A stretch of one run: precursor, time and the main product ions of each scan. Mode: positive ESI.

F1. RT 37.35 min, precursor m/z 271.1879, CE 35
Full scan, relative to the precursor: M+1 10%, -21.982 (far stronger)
|Peak|Mass|rel_int|
|:---|:---|:---|
|1|124.8790|3|
|2|131.1102|4|
|3|137.1372|5|
|4|147.1048|9|
|5|164.9490|4|
|6|171.0271|8|
|7|174.9817|3|
|8|189.2050|3|
|9|201.1632|5|
|10|215.1906|6|
|11|224.9953|9|
|12|229.2195|14|
|13|230.0635|11|
|14|235.2134|11|
|15|243.1800|10|
|16|250.0347|18|
|17|250.7764|11|
|18|253.1490|100|

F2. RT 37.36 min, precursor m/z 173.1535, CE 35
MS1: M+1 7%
|Peak|Mass|rel_int|
|:---|:---|:---|
|1|56.9730|3|
|2|59.0021|100|
|3|97.0490|4|
|4|99.1133|2|
|5|101.0144|2|
|6|113.0351|1|
|7|115.1311|41|
|8|117.0787|78|
|9|126.9092|2|
|10|132.0612|60|
|11|145.0943|3|
|12|155.1455|2|
|13|161.0693|4|

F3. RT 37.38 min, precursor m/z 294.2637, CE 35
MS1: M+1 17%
|Peak|Mass|rel_int|
|:---|:---|:---|
|1|173.1274|3|
|2|249.1200|100|
|3|250.1064|3|

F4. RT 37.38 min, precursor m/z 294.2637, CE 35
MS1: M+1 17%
|Peak|Mass|rel_int|
|:---|:---|:---|
|1|174.1142|1|
|2|237.2329|1|
|3|249.0523|21|
|4|250.1251|100|
|5|259.0593|1|
|6|277.2749|12|

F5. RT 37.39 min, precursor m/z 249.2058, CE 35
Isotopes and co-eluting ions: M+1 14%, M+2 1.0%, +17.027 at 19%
|Peak|Mass|rel_int|
|:---|:---|:---|
|1|101.0189|4|
|2|102.1028|2|
|3|114.9439|28|
|4|115.9489|22|
|5|117.0952|5|
|6|118.1112|8|
|7|172.9910|36|
|8|174.0793|100|
|9|194.0083|1|
|10|204.2232|1|
|11|209.0151|5|
|12|209.8662|1|
|13|229.2648|2|
|14|231.9401|11|

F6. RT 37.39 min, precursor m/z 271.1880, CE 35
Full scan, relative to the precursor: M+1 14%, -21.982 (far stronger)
|Peak|Mass|rel_int|
|:---|:---|:---|
|1|78.9769|5|
|2|134.8934|3|
|3|137.0461|3|
|4|146.9147|2|
|5|184.9889|2|
|6|197.1071|5|
|7|200.9805|2|
|8|207.1935|5|
|9|211.1400|6|
|10|213.1758|4|
|11|225.2312|7|
|12|227.1373|7|
|13|229.9989|9|
|14|240.2615|2|
|15|248.7253|4|
|16|253.1831|100|
|17|262.0139|2|
|18|266.2054|2|

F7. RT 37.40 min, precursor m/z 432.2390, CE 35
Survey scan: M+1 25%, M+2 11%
|Peak|Mass|rel_int|
|:---|:---|:---|
|1|126.9277|2|
|2|255.1502|1|
|3|267.1192|4|
|4|281.1252|10|
|5|305.0447|1|
|6|333.2115|1|
|7|341.1132|1|
|8|343.2991|2|
|9|344.1591|1|
|10|351.3328|3|
|11|368.9940|19|
|12|376.2746|2|
|13|387.0115|100|
|14|387.6837|1|
|15|390.6798|2|
|16|414.2928|6|
|17|415.2090|3|
|18|420.2667|1|

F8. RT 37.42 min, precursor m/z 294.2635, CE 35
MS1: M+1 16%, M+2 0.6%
|Peak|Mass|rel_int|
|:---|:---|:---|
|1|173.0882|2|
|2|249.0558|100|
|3|250.0775|4|

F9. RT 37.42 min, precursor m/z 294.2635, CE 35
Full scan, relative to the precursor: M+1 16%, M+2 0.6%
|Peak|Mass|rel_int|
|:---|:---|:---|
|1|250.1145|100|
|2|254.1137|1|
|3|259.2049|2|
|4|277.1389|15|

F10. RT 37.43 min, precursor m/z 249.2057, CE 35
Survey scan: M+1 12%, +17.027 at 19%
|Peak|Mass|rel_int|
|:---|:---|:---|
|1|101.0203|3|
|2|102.1380|3|
|3|115.0377|26|
|4|115.9634|21|
|5|117.0797|8|
|6|118.0995|5|
|7|136.1111|2|
|8|173.0002|42|
|9|174.0595|100|
|10|175.1848|1|
|11|175.9994|3|
|12|192.1905|2|
|13|204.1493|3|
|14|207.9536|2|
|15|209.0578|4|
|16|227.0939|3|
|17|231.9423|17|
|18|233.1682|2|

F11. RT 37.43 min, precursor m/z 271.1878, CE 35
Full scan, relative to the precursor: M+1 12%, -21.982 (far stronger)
|Peak|Mass|rel_int|
|:---|:---|:---|
|1|125.0670|4|
|2|147.1755|5|
|3|171.0353|5|
|4|175.2003|4|
|5|187.0807|6|
|6|192.9412|4|
|7|209.0736|3|
|8|211.1711|11|
|9|215.1389|11|
|10|225.0709|10|
|11|227.1328|15|
|12|229.2035|10|
|13|229.9502|8|
|14|235.1924|21|
|15|243.2162|5|
|16|250.8245|23|
|17|253.1214|100|
|18|254.2762|3|

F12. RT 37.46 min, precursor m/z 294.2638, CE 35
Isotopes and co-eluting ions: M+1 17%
|Peak|Mass|rel_int|
|:---|:---|:---|
|1|173.0968|2|
|2|249.0438|100|
|3|250.1915|3|
|4|275.1934|1|
|5|277.2515|2|

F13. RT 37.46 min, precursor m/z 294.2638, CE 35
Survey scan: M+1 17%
|Peak|Mass|rel_int|
|:---|:---|:---|
|1|174.1534|1|
|2|179.1955|1|
|3|235.1597|1|
|4|237.1629|4|
|5|249.2987|40|
|6|250.1181|100|
|7|250.7701|1|
|8|253.1974|1|
|9|253.9140|2|
|10|254.9496|1|
|11|259.2062|3|
|12|272.7829|1|
|13|277.2320|27|
|14|287.8073|1|

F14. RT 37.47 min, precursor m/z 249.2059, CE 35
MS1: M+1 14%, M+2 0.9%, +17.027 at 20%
|Peak|Mass|rel_int|
|:---|:---|:---|
|1|101.1194|6|
|2|101.9208|4|
|3|116.0056|18|
|4|117.0782|6|
|5|118.1000|5|
|6|135.9370|2|
|7|172.9847|27|
|8|174.0899|100|
|9|175.0600|5|
|10|176.0604|5|
|11|206.2119|4|
|12|208.1860|2|
|13|208.9620|9|
|14|214.0743|2|
|15|229.9801|4|
|16|232.0448|11|
|17|233.1373|2|
|18|243.8160|3|

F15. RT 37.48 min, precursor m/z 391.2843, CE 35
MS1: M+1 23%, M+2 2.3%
|Peak|Mass|rel_int|
|:---|:---|:---|
|1|149.1088|100|
|2|167.0208|23|
|3|215.7793|2|
|4|251.2219|2|
|5|260.2906|13|
|6|261.0302|4|
|7|278.8517|28|
|8|285.9147|2|
|9|297.1823|6|
|10|298.8195|12|
|11|327.8776|8|
|12|345.0485|3|
|13|346.1042|5|
|14|349.9112|6|
|15|350.9964|2|
|16|370.1505|2|
|17|373.1308|9|
|18|381.3856|2|

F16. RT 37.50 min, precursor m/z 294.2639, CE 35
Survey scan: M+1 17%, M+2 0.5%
|Peak|Mass|rel_int|
|:---|:---|:---|
|1|173.0814|3|
|2|249.0561|100|
|3|250.0759|6|
|4|275.2929|2|
|5|277.2471|2|

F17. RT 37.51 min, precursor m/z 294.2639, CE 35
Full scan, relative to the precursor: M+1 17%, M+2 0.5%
|Peak|Mass|rel_int|
|:---|:---|:---|
|1|124.8869|1|
|2|202.8423|2|
|3|235.1613|3|
|4|237.1446|5|
|5|241.1880|2|
|6|249.1703|25|
|7|250.0929|100|
|8|251.2209|1|
|9|253.2880|3|
|10|253.9523|4|
|11|254.9594|2|
|12|259.1152|5|
|13|267.0450|1|
|14|277.2059|34|
|15|278.1547|1|

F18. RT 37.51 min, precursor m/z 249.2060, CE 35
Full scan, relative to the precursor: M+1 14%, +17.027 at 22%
|Peak|Mass|rel_int|
|:---|:---|:---|
|1|100.8849|4|
|2|102.0497|6|
|3|116.0128|30|
|4|117.0137|8|
|5|118.0708|5|
|6|173.0715|56|
|7|174.0295|100|
|8|174.9834|7|
|9|176.1402|4|
|10|187.9121|4|
|11|191.9535|4|
|12|194.0937|14|
|13|208.9657|11|
|14|214.0477|2|
|15|227.2193|2|
|16|229.7794|9|
|17|231.8850|13|
|18|241.1595|6|

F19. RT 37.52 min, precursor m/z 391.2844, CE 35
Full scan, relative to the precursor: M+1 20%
|Peak|Mass|rel_int|
|:---|:---|:---|
|1|149.0952|100|
|2|167.0979|24|
|3|260.0096|10|
|4|278.9510|29|
|5|296.9303|2|
|6|298.0444|2|
|7|298.9960|16|
|8|327.2202|4|
|9|328.1151|3|
|10|342.1921|2|
|11|345.0710|5|
|12|346.1232|4|
|13|349.7264|3|
|14|355.4227|2|
|15|369.2389|2|
|16|373.0731|15|
|17|373.7910|4|
|18|382.0616|4|

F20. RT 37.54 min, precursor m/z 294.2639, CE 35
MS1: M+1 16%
|Peak|Mass|rel_int|
|:---|:---|:---|
|1|173.1361|2|
|2|249.0867|100|
|3|250.1480|8|
|4|275.1986|2|
|5|277.2412|3|

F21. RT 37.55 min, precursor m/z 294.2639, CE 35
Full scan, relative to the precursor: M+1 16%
|Peak|Mass|rel_int|
|:---|:---|:---|
|1|95.1127|1|
|2|139.0644|2|
|3|177.1587|1|
|4|183.1207|2|
|5|185.1660|2|
|6|211.1488|1|
|7|219.1856|4|
|8|225.2788|1|
|9|237.2257|3|
|10|241.2979|2|
|11|249.2571|39|
|12|250.1552|100|
|13|250.9066|1|
|14|253.1349|2|
|15|253.9425|5|
|16|267.1946|3|
|17|274.2755|1|
|18|277.2085|44|

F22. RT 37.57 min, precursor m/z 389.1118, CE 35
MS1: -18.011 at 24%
|Peak|Mass|rel_int|
|:---|:---|:---|
|1|135.0551|3|
|2|136.9538|3|
|3|149.1262|12|
|4|209.0474|5|
|5|223.1833|5|
|6|225.2517|4|
|7|285.0551|5|
|8|296.9785|100|
|9|307.1241|3|
|10|309.1540|4|
|11|324.9965|34|
|12|326.2441|7|
|13|342.9596|23|
|14|344.0695|9|
|15|347.9842|6|
|16|353.3283|4|
|17|370.8465|35|
|18|372.0039|5|

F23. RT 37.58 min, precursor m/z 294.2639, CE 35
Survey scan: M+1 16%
|Peak|Mass|rel_int|
|:---|:---|:---|
|1|172.9269|2|
|2|235.2583|1|
|3|249.0238|100|
|4|250.0481|8|
|5|275.2307|3|
|6|276.1826|1|
|7|277.2534|5|

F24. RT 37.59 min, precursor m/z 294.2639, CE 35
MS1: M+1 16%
|Peak|Mass|rel_int|
|:---|:---|:---|
|1|141.1117|2|
|2|146.9852|1|
|3|149.0858|2|
|4|156.9361|1|
|5|165.0863|1|
|6|173.1783|2|
|7|175.2113|2|
|8|195.1861|1|
|9|237.2371|5|
|10|249.0956|22|
|11|250.1523|100|
|12|253.1475|3|
|13|253.9333|3|
|14|254.9647|3|
|15|259.1677|6|
|16|267.1705|3|
|17|271.7108|1|
|18|277.2565|46|

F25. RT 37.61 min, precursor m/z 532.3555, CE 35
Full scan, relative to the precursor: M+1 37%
|Peak|Mass|rel_int|
|:---|:---|:---|
|1|313.1547|1|
|2|375.1874|6|
|3|426.6527|2|
|4|431.2234|45|
|5|451.3542|6|
|6|455.0851|1|
|7|468.6770|2|
|8|469.4526|2|
|9|473.1825|1|
|10|485.9765|2|
|11|487.1906|100|
|12|488.2404|2|
|13|491.7495|1|
|14|513.7050|2|
|15|514.5058|2|

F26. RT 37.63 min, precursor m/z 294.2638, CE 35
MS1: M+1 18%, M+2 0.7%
|Peak|Mass|rel_int|
|:---|:---|:---|
|1|173.1557|2|
|2|249.1021|100|
|3|250.0986|10|
|4|275.1602|4|
|5|276.1374|2|
|6|277.1970|6|

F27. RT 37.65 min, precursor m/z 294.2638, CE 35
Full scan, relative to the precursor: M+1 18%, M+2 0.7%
|Peak|Mass|rel_int|
|:---|:---|:---|
|1|98.9665|2|
|2|109.1256|3|
|3|121.1612|2|
|4|122.9942|6|
|5|177.2160|2|
|6|181.0800|3|
|7|219.2202|4|
|8|232.2625|2|
|9|237.1550|8|
|10|237.7749|2|
|11|241.1955|3|
|12|250.2208|100|
|13|253.7933|13|
|14|254.9703|2|
|15|259.2794|8|
|16|267.0520|2|
|17|275.0701|3|
|18|277.1875|68|

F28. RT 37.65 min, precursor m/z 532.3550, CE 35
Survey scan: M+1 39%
|Peak|Mass|rel_int|
|:---|:---|:---|
|1|375.2031|2|
|2|431.1458|33|
|3|451.0253|3|
|4|468.8865|2|
|5|487.1293|100|
|6|490.7862|1|
|7|496.1961|2|
|8|514.1845|4|

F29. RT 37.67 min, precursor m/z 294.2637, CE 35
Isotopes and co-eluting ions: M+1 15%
|Peak|Mass|rel_int|
|:---|:---|:---|
|1|123.0550|1|
|2|173.0551|3|
|3|249.0511|100|
|4|250.1961|10|
|5|253.2126|1|
|6|257.1946|1|
|7|275.1720|3|
|8|276.2847|2|
|9|277.1968|7|

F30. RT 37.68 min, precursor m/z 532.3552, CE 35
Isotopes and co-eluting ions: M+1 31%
|Peak|Mass|rel_int|
|:---|:---|:---|
|1|161.0052|1|
|2|195.1856|1|
|3|350.8152|1|
|4|375.3627|8|
|5|420.4165|1|
|6|426.9849|1|
|7|431.2805|45|
|8|450.9687|4|
|9|468.2144|2|
|10|469.1491|7|
|11|472.5578|2|
|12|487.1990|100|
|13|496.0899|1|
|14|497.1631|2|
|15|513.7225|3|
|16|514.8532|3|

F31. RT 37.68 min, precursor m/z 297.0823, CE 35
|Peak|Mass|rel_int|
|:---|:---|:---|
|1|251.0326|3|
|2|279.1006|10|
|3|281.0793|100|

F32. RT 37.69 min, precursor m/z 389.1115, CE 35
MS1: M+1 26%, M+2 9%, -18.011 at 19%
|Peak|Mass|rel_int|
|:---|:---|:---|
|1|149.0607|16|
|2|169.0554|4|
|3|223.1253|5|
|4|255.0542|3|
|5|283.0874|5|
|6|284.2213|5|
|7|295.1389|4|
|8|297.0162|100|
|9|324.9963|29|
|10|326.0651|19|
|11|330.3020|3|
|12|342.8739|13|
|13|344.2990|13|
|14|347.7234|8|
|15|353.4378|8|
|16|370.8997|35|
|17|371.8805|7|
|18|379.8479|7|

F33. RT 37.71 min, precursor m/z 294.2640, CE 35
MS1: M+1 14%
|Peak|Mass|rel_int|
|:---|:---|:---|
|1|233.2650|1|
|2|235.1816|1|
|3|249.0821|100|
|4|250.1638|10|
|5|257.1980|1|
|6|275.2091|6|
|7|276.2345|2|
|8|277.2713|8|

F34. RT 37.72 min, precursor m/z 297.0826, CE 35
|Peak|Mass|rel_int|
|:---|:---|:---|
|1|239.0897|1|
|2|251.1066|2|
|3|279.2599|11|
|4|281.0825|100|

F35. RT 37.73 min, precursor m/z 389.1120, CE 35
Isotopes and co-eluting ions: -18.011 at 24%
|Peak|Mass|rel_int|
|:---|:---|:---|
|1|148.9755|16|
|2|156.9793|3|
|3|166.7960|10|
|4|223.1964|4|
|5|255.1683|3|
|6|296.9299|100|
|7|307.0013|4|
|8|308.2506|8|
|9|324.9762|16|
|10|326.0838|9|
|11|331.2528|4|
|12|343.0204|25|
|13|344.1110|12|
|14|347.2954|3|
|15|353.1452|5|
|16|370.1322|6|
|17|371.0823|28|
|18|372.0191|4|

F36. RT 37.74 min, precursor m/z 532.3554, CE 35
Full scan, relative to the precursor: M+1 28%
|Peak|Mass|rel_int|
|:---|:---|:---|
|1|371.9710|1|
|2|375.2555|9|
|3|427.1401|1|
|4|431.1180|47|
|5|436.3075|1|
|6|451.1774|2|
|7|469.1630|5|
|8|487.1343|100|
|9|490.6559|1|
|10|496.5776|1|
|11|497.2896|1|
|12|514.2526|2|
|13|514.9924|3|

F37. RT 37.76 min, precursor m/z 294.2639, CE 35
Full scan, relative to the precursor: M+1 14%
|Peak|Mass|rel_int|
|:---|:---|:---|
|1|123.0670|2|
|2|173.0718|1|
|3|219.2135|1|
|4|233.2954|2|
|5|235.2757|1|
|6|249.0976|100|
|7|250.0697|10|
|8|252.9893|1|
|9|254.0518|1|
|10|259.2688|1|
|11|275.1927|5|
|12|277.2527|7|

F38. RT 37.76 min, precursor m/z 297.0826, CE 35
|Peak|Mass|rel_int|
|:---|:---|:---|
|1|256.0249|1|
|2|279.2484|9|
|3|281.0818|100|

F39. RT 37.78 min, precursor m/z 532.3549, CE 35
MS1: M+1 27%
|Peak|Mass|rel_int|
|:---|:---|:---|
|1|169.1622|1|
|2|185.0775|1|
|3|197.2422|1|
|4|300.1982|1|
|5|323.2577|1|
|6|375.2732|3|
|7|431.1292|47|
|8|450.7394|3|
|9|460.2240|2|
|10|468.6955|5|
|11|486.5274|11|
|12|487.2594|100|
|13|487.8663|2|
|14|490.9997|2|
|15|514.1307|7|
|16|515.9337|1|

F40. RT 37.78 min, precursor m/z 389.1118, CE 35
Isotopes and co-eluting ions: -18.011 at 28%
|Peak|Mass|rel_int|
|:---|:---|:---|
|1|136.9697|5|
|2|141.0297|5|
|3|148.9739|16|
|4|167.0356|4|
|5|222.9853|7|
|6|284.9197|4|
|7|296.9750|100|
|8|299.7458|4|
|9|306.9330|7|
|10|308.2448|4|
|11|324.9789|24|
|12|326.1702|7|
|13|343.0137|28|
|14|344.0906|12|
|15|348.0411|4|
|16|352.8764|3|
|17|371.2478|41|
|18|371.9529|5|

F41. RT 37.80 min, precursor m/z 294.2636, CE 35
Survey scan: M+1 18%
|Peak|Mass|rel_int|
|:---|:---|:---|
|1|123.1495|1|
|2|173.0057|2|
|3|235.2612|1|
|4|249.0716|100|
|5|250.1187|11|
|6|257.1273|1|
|7|275.1920|5|
|8|276.2471|1|
|9|277.1837|9|

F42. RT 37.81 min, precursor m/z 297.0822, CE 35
|Peak|Mass|rel_int|
|:---|:---|:---|
|1|250.9805|2|
|2|279.3250|10|
|3|281.0652|100|

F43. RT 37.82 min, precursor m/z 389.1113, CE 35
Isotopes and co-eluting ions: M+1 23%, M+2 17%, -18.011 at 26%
|Peak|Mass|rel_int|
|:---|:---|:---|
|1|135.0090|4|
|2|149.1586|9|
|3|166.8839|11|
|4|172.9562|4|
|5|223.1214|14|
|6|296.9206|100|
|7|315.1515|4|
|8|325.1529|16|
|9|326.2329|19|
|10|328.9790|4|
|11|339.1113|3|
|12|343.0970|19|
|13|343.9078|16|
|14|347.8204|7|
|15|353.0790|8|
|16|355.2180|3|
|17|371.0227|41|
|18|372.2645|5|

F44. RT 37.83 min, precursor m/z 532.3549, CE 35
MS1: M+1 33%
|Peak|Mass|rel_int|
|:---|:---|:---|
|1|235.2615|1|
|2|237.2668|1|
|3|252.9975|1|
|4|331.0843|2|
|5|375.0074|4|
|6|431.2308|35|
|7|433.1328|2|
|8|451.0336|2|
|9|468.4318|3|
|10|469.1223|5|
|11|486.6548|10|
|12|487.3108|100|
|13|490.9572|2|
|14|496.5089|2|
|15|501.0925|2|
|16|508.6201|1|
|17|514.0217|4|
|18|515.0869|2|

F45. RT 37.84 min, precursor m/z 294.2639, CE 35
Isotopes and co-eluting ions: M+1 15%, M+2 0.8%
|Peak|Mass|rel_int|
|:---|:---|:---|
|1|235.2414|2|
|2|237.1880|2|
|3|249.0502|100|
|4|250.0527|10|
|5|252.9229|1|
|6|259.3153|2|
|7|275.1763|6|
|8|276.1738|2|
|9|277.2679|9|

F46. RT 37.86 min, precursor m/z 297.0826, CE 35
|Peak|Mass|rel_int|
|:---|:---|:---|
|1|279.1563|11|
|2|281.0889|100|

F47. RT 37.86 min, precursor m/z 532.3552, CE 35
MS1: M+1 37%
|Peak|Mass|rel_int|
|:---|:---|:---|
|1|267.2293|2|
|2|269.1970|1|
|3|375.3455|4|
|4|431.1511|36|
|5|451.1558|2|
|6|468.7610|5|
|7|469.3854|3|
|8|487.1776|100|
|9|514.2899|1|
|10|515.2906|2|
|11|523.7525|2|

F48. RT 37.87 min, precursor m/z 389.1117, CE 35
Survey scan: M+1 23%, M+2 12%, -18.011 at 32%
|Peak|Mass|rel_int|
|:---|:---|:---|
|1|137.0892|9|
|2|149.1385|21|
|3|175.2086|6|
|4|225.2791|5|
|5|226.9841|5|
|6|257.1896|6|
|7|267.0881|7|
|8|281.0927|4|
|9|297.0789|100|
|10|299.1081|4|
|11|311.1422|6|
|12|325.1285|18|
|13|326.2676|9|
|14|335.2231|4|
|15|342.8870|19|
|16|344.0877|12|
|17|370.8861|40|
|18|371.8323|12|

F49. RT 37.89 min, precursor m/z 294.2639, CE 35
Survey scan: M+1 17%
|Peak|Mass|rel_int|
|:---|:---|:---|
|1|123.1251|2|
|2|165.1373|1|
|3|173.0796|3|
|4|233.2263|1|
|5|235.2354|2|
|6|237.1987|2|
|7|249.0499|100|
|8|250.0796|13|
|9|251.2556|1|
|10|253.0838|2|
|11|253.8596|1|
|12|257.1527|2|
|13|259.2609|2|
|14|272.9979|1|
|15|275.1643|7|
|16|276.1756|2|
|17|277.2200|10|

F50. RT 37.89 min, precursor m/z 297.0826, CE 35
|Peak|Mass|rel_int|
|:---|:---|:---|
|1|261.2255|1|
|2|279.1733|10|
|3|281.0934|100|

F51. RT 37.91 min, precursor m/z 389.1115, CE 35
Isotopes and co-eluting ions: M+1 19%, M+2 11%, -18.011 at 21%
|Peak|Mass|rel_int|
|:---|:---|:---|
|1|137.1725|2|
|2|149.1664|8|
|3|166.9251|4|
|4|196.8365|2|
|5|222.9562|3|
|6|259.2929|3|
|7|285.0295|2|
|8|296.9865|100|
|9|298.7124|5|
|10|307.1539|9|
|11|309.2204|5|
|12|324.9811|15|
|13|326.1454|9|
|14|343.0097|16|
|15|344.1698|8|
|16|370.3656|6|
|17|371.2005|29|
|18|372.1075|8|

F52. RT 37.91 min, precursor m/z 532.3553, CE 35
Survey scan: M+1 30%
|Peak|Mass|rel_int|
|:---|:---|:---|
|1|165.0753|1|
|2|234.2555|1|
|3|375.3033|3|
|4|409.0456|2|
|5|431.2108|48|
|6|450.5411|1|
|7|451.2489|3|
|8|468.7499|5|
|9|487.1208|100|
|10|497.0662|1|
|11|514.2792|3|
|12|515.2180|4|

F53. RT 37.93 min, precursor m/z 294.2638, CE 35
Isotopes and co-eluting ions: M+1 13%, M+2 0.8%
|Peak|Mass|rel_int|
|:---|:---|:---|
|1|123.1495|2|
|2|172.8395|2|
|3|235.1199|2|
|4|237.2148|2|
|5|249.0333|100|
|6|250.1629|10|
|7|252.9310|1|
|8|259.1877|2|
|9|265.1883|1|
|10|275.1757|6|
|11|276.2534|3|
|12|277.2687|13|

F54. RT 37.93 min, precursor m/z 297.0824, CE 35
|Peak|Mass|rel_int|
|:---|:---|:---|
|1|250.9500|1|
|2|255.7146|2|
|3|261.2790|2|
|4|279.3297|9|
|5|281.0994|100|

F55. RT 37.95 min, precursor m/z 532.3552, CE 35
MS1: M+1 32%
|Peak|Mass|rel_int|
|:---|:---|:---|
|1|181.1513|1|
|2|195.1886|1|
|3|250.8538|1|
|4|323.3812|1|
|5|346.8271|1|
|6|351.8632|1|
|7|375.1178|5|
|8|409.4750|2|
|9|419.9344|1|
|10|429.2175|2|
|11|431.1910|53|
|12|451.4258|2|
|13|468.4379|3|
|14|469.1663|2|
|15|485.9615|6|
|16|487.2502|100|
|17|496.7934|2|
|18|514.3925|4|

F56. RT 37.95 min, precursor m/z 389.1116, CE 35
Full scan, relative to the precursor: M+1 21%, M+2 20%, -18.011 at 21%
|Peak|Mass|rel_int|
|:---|:---|:---|
|1|137.0203|5|
|2|149.0793|14|
|3|150.9517|3|
|4|166.8796|9|
|5|179.2023|3|
|6|223.2686|4|
|7|263.2631|4|
|8|294.2853|3|
|9|296.8353|100|
|10|325.0492|28|
|11|326.0255|8|
|12|342.9472|21|
|13|344.0941|10|
|14|345.1768|5|
|15|347.9758|4|
|16|353.2037|11|
|17|371.2370|33|
|18|379.7256|5|

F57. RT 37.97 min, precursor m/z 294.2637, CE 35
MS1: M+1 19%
|Peak|Mass|rel_int|
|:---|:---|:---|
|1|123.1164|1|
|2|172.9766|3|
|3|179.1851|1|
|4|233.2830|1|
|5|235.2944|1|
|6|237.1084|1|
|7|249.0821|100|
|8|250.1834|11|
|9|253.1022|1|
|10|257.2440|1|
|11|259.2297|2|
|12|275.2227|6|
|13|276.1743|3|
|14|277.1857|12|

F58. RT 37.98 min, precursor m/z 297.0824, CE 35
|Peak|Mass|rel_int|
|:---|:---|:---|
|1|255.9170|1|
|2|279.1620|11|
|3|281.1147|100|

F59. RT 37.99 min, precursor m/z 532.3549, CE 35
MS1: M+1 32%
|Peak|Mass|rel_int|
|:---|:---|:---|
|1|284.7602|1|
|2|323.0906|1|
|3|344.0577|1|
|4|375.2354|6|
|5|409.8527|1|
|6|420.2746|2|
|7|423.4222|1|
|8|431.2322|39|
|9|450.9979|3|
|10|469.1168|5|
|11|485.9999|4|
|12|487.2264|100|
|13|513.9548|4|
|14|514.9539|1|
|15|519.8821|1|

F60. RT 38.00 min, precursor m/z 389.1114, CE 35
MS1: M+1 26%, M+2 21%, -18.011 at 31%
|Peak|Mass|rel_int|
|:---|:---|:---|
|1|135.0349|3|
|2|149.1273|17|
|3|166.8983|15|
|4|223.1227|4|
|5|281.0511|5|
|6|297.0392|100|
|7|306.9373|5|
|8|325.0760|20|
|9|326.1120|8|
|10|330.3324|6|
|11|343.2877|9|
|12|344.1804|7|
|13|346.0156|3|
|14|348.0786|4|
|15|353.0399|6|
|16|357.2901|3|
|17|370.9772|37|
|18|372.2331|3|

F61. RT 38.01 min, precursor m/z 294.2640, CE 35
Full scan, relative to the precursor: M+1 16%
|Peak|Mass|rel_int|
|:---|:---|:---|
|1|114.9639|1|
|2|123.1535|2|
|3|173.0862|2|
|4|194.9643|1|
|5|217.1277|1|
|6|231.0615|1|
|7|235.2416|2|
|8|237.2417|2|
|9|247.0924|1|
|10|249.0340|100|
|11|250.1857|11|
|12|252.8561|1|
|13|254.0690|2|
|14|257.1407|1|
|15|259.2726|1|
|16|275.2910|8|
|17|276.3020|4|
|18|277.1632|14|

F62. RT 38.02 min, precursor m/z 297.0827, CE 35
|Peak|Mass|rel_int|
|:---|:---|:---|
|1|251.1660|1|
|2|255.8843|2|
|3|279.3154|9|
|4|281.0836|100|

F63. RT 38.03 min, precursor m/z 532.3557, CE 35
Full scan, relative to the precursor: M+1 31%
|Peak|Mass|rel_int|
|:---|:---|:---|
|1|267.1382|1|
|2|295.1217|1|
|3|301.1820|1|
|4|323.1820|1|
|5|365.3442|2|
|6|375.2397|6|
|7|397.0710|1|
|8|406.1761|1|
|9|431.2497|38|
|10|450.1761|2|
|11|451.4901|2|
|12|469.1962|7|
|13|486.5110|13|
|14|487.3105|100|
|15|496.7527|3|
|16|502.5657|1|
|17|514.1766|5|

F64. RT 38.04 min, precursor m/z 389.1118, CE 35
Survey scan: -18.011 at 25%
|Peak|Mass|rel_int|
|:---|:---|:---|
|1|136.0247|5|
|2|149.1075|9|
|3|167.0207|10|
|4|223.2048|8|
|5|296.3601|15|
|6|297.0760|100|
|7|307.0287|6|
|8|308.1619|5|
|9|309.1714|7|
|10|310.0768|6|
|11|325.0864|39|
|12|326.0346|15|
|13|330.3596|6|
|14|343.1700|22|
|15|344.1513|18|
|16|370.3394|21|
|17|371.0988|46|
|18|372.0584|7|

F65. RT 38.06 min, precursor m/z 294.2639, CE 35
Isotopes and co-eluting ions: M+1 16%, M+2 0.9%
|Peak|Mass|rel_int|
|:---|:---|:---|
|1|123.0101|2|
|2|173.0166|2|
|3|181.1548|1|
|4|231.0503|2|
|5|233.2680|1|
|6|235.1328|3|
|7|239.2530|1|
|8|249.0544|100|
|9|250.1280|11|
|10|251.1892|2|
|11|253.1936|2|
|12|253.9441|2|
|13|257.1656|1|
|14|259.1968|2|
|15|275.1393|10|
|16|276.1526|4|
|17|277.1765|16|
|18|285.1733|1|

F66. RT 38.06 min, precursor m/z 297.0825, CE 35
|Peak|Mass|rel_int|
|:---|:---|:---|
|1|251.2107|1|
|2|254.8353|1|
|3|261.1310|1|
|4|279.3459|9|
|5|281.0726|100|

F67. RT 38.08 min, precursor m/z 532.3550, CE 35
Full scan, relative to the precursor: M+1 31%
|Peak|Mass|rel_int|
|:---|:---|:---|
|1|157.0615|1|
|2|227.2879|1|
|3|237.1207|1|
|4|284.8694|2|
|5|309.3478|1|
|6|359.9317|1|
|7|375.2189|3|
|8|405.3467|1|
|9|411.1149|1|
|10|431.2540|37|
|11|433.2953|3|
|12|451.0972|2|
|13|468.8964|5|
|14|486.0168|3|
|15|487.2341|100|
|16|505.5020|2|
|17|514.2647|3|
|18|514.8917|1|

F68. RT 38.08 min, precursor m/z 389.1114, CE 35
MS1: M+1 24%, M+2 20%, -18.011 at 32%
|Peak|Mass|rel_int|
|:---|:---|:---|
|1|125.1520|3|
|2|149.1422|13|
|3|166.7918|12|
|4|223.0918|3|
|5|267.0685|3|
|6|281.0517|4|
|7|285.2344|3|
|8|297.0331|100|
|9|307.1455|4|
|10|308.0294|3|
|11|325.2455|17|
|12|326.3325|4|
|13|343.1842|15|
|14|343.9379|6|
|15|348.1160|3|
|16|371.1181|39|
|17|372.0781|3|
|18|379.2986|4|

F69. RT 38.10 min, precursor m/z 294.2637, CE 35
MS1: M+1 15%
|Peak|Mass|rel_int|
|:---|:---|:---|
|1|123.0018|3|
|2|163.0911|1|
|3|173.0633|3|
|4|219.1235|1|
|5|235.0982|2|
|6|237.2145|1|
|7|249.0612|100|
|8|250.0759|12|
|9|251.2090|2|
|10|253.0785|2|
|11|253.9741|1|
|12|257.0877|2|
|13|259.0566|2|
|14|275.1046|9|
|15|276.3163|4|
|16|277.2623|14|

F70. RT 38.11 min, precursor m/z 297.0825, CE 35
|Peak|Mass|rel_int|
|:---|:---|:---|
|1|239.1476|2|
|2|279.2448|8|
|3|281.0668|100|

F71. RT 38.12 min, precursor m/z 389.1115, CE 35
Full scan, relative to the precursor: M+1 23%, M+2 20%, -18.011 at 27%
|Peak|Mass|rel_int|
|:---|:---|:---|
|1|149.1014|10|
|2|166.9363|4|
|3|217.1911|4|
|4|222.9532|7|
|5|280.9818|6|
|6|289.1269|4|
|7|296.9147|100|
|8|310.0807|3|
|9|313.0274|4|
|10|324.9977|19|
|11|326.0616|9|
|12|330.0388|3|
|13|343.2427|9|
|14|344.1247|8|
|15|348.0251|3|
|16|352.9000|5|
|17|371.2099|27|
|18|372.1501|4|

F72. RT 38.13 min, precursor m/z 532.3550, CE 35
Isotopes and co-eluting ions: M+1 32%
|Peak|Mass|rel_int|
|:---|:---|:---|
|1|193.0970|1|
|2|237.1754|1|
|3|351.3862|1|
|4|375.1669|3|
|5|409.3129|1|
|6|431.0984|46|
|7|451.1376|3|
|8|469.1387|5|
|9|487.1441|100|
|10|499.9429|1|
|11|508.4019|1|
|12|513.6920|2|
|13|515.1093|3|

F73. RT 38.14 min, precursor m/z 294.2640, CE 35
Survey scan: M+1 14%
|Peak|Mass|rel_int|
|:---|:---|:---|
|1|123.1475|3|
|2|173.0377|3|
|3|179.1345|1|
|4|193.1185|1|
|5|217.0933|3|
|6|219.1671|1|
|7|235.2360|3|
|8|237.1834|2|
|9|249.1499|100|
|10|250.1461|14|
|11|251.1879|1|
|12|252.9948|2|
|13|253.8863|2|
|14|257.0797|2|
|15|275.1374|7|
|16|277.2365|15|

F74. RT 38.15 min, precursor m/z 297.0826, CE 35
|Peak|Mass|rel_int|
|:---|:---|:---|
|1|251.0813|2|
|2|255.9828|2|
|3|279.2364|10|
|4|281.0878|100|

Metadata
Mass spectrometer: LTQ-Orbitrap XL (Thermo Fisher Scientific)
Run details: blank or medium control
Title: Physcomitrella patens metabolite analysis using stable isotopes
